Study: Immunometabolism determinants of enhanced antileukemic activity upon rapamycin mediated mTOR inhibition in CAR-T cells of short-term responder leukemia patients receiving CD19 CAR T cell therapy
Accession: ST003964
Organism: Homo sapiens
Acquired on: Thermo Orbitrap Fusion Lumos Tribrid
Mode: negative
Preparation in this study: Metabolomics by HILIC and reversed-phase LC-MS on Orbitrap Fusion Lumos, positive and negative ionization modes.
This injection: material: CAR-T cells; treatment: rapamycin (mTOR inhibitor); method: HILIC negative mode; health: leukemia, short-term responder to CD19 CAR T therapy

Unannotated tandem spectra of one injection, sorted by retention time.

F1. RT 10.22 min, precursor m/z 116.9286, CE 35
116.9282, 510
99.9255, 999
75.0085, 47
73.0292, 34
59.0135, 102

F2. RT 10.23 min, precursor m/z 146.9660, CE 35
61.9881, 999

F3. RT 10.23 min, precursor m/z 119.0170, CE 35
59.0136, 999

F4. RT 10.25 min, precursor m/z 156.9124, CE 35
112.9221, 94
59.0135, 999

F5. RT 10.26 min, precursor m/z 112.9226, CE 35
68.9955, 999

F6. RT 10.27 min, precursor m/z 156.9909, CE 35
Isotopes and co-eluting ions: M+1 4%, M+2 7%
112.9222, 107
59.0136, 999

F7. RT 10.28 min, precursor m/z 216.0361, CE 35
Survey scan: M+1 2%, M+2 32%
169.1689, 195
122.0675, 192
95.0653, 208
83.9305, 256
61.9881, 269
59.0135, 999

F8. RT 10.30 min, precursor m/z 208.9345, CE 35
154.9469, 311
142.9922, 150
112.9854, 473
92.9955, 217
88.1017, 136
74.9905, 138
68.9954, 999
59.0135, 587
50.9910, 143

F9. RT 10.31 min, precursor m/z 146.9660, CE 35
61.9881, 999

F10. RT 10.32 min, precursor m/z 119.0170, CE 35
59.0135, 999

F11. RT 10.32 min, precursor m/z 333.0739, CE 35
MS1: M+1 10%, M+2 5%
257.0662, 48
251.0702, 999
221.0596, 745
207.0796, 55
203.0487, 70
193.0652, 74
193.0282, 134
191.0491, 229
179.2207, 58
165.0336, 266
150.0226, 131
136.0072, 111
116.0025, 47
115.9692, 41
80.9650, 66
79.9571, 280
71.9754, 38
61.9882, 51
59.0136, 113
55.0077, 40

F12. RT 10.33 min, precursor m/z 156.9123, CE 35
112.9222, 117
96.9760, 21
59.0136, 999
